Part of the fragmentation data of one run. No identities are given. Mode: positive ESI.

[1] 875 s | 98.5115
80.994, 23
87.003, 100
96.007, 49

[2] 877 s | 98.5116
77.999, 26
87.004, 100
88.951, 25
90.950, 26
95.998, 30
96.008, 27

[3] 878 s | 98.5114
82.994, 100
87.006, 74
88.004, 76
88.952, 47
96.009, 79

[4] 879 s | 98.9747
77.999, 8
80.975, 5
87.004, 13
88.026, 5
98.975, 100

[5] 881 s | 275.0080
111.984, 19
113.960, 11
114.939, 9
131.947, 9
132.922, 9
132.956, 49
134.999, 8
142.956, 15
149.959, 10
150.969, 16
157.001, 13
173.958, 49
174.958, 10
174.979, 16
175.938, 9
191.970, 100
192.982, 21
193.015, 13
207.018, 11
209.980, 37
214.984, 49
215.128, 9
217.992, 11
219.000, 7
229.008, 10
233.001, 14
233.979, 41
246.929, 16
249.043, 9
250.887, 9
250.975, 9
251.988, 30
252.962, 10
264.927, 12
268.920, 13
271.992, 8

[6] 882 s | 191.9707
101.074, 5
101.102, 7
110.973, 7
128.010, 8
132.957, 99
133.079, 9
133.911, 6
133.955, 14
136.931, 7
142.952, 12
143.004, 5
144.959, 6
146.021, 9
148.960, 6
149.012, 6
149.961, 15
150.968, 64
151.936, 12
152.002, 5
153.966, 13
155.972, 7
158.935, 16
160.895, 9
162.968, 7
163.113, 6
167.024, 7
167.926, 6
167.971, 9
168.975, 5
170.942, 8
171.009, 6
172.984, 22
173.955, 41
174.978, 6
179.995, 8
191.971, 100

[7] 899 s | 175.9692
77.038, 5
84.959, 20
90.941, 4
98.974, 56
99.976, 6
100.946, 9
111.985, 33
113.070, 4
114.970, 6
116.983, 12
118.938, 4
129.992, 12
131.972, 9
132.956, 82
133.968, 11
134.960, 5
134.997, 4
142.952, 15
143.957, 7
148.960, 4
149.964, 4
150.967, 72
151.940, 8
153.012, 6
155.972, 70
156.975, 5
157.974, 4
157.999, 5
159.047, 5
159.957, 5
159.970, 7
161.062, 5
167.973, 7
170.958, 5
172.957, 4
173.983, 100

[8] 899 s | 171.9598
89.942, 9
90.904, 25
90.948, 42
100.942, 8
100.990, 16
108.954, 9
111.985, 29
113.939, 9
114.929, 7
121.008, 11
127.956, 7
129.995, 14
130.063, 11
130.960, 9
130.991, 9
131.947, 8
131.976, 9
132.959, 58
137.996, 11
139.020, 15
142.953, 31
146.995, 8
149.962, 46
150.011, 9
150.968, 84
153.977, 28
154.039, 7
155.972, 100
166.978, 8
168.977, 4
170.016, 9

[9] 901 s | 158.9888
74.953, 4
89.026, 6
90.950, 4
93.959, 4
97.971, 10
98.975, 100
99.978, 4
101.018, 6
112.988, 7
113.964, 7
114.984, 4
115.051, 5
116.970, 18
116.987, 21
117.979, 4
118.944, 4
119.039, 6
131.002, 5
131.972, 3
132.955, 15
133.957, 15
133.985, 3
134.959, 12
134.994, 13
136.005, 6
137.013, 4
137.967, 4
141.958, 3
142.982, 4
143.966, 8
146.948, 3
148.957, 4
151.970, 19
153.064, 4
154.960, 11
156.981, 4

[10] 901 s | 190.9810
84.962, 9
88.911, 16
97.990, 9
98.973, 45
100.991, 12
102.965, 8
113.993, 15
116.966, 13
116.985, 14
125.012, 15
128.983, 11
131.943, 9
131.974, 22
132.957, 100
133.961, 13
135.010, 14
142.955, 21
146.995, 9
147.996, 8
148.020, 17
148.044, 8
149.958, 19
150.969, 62
151.966, 12
154.090, 20
154.964, 8
158.959, 10
160.077, 13
164.982, 8
165.005, 22
165.111, 11
168.979, 11
171.963, 20
173.962, 22
174.975, 17
188.989, 15

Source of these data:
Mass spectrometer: maXis
Sample: run type: pooled QC
Project: CalTech murine model autism study
Tags: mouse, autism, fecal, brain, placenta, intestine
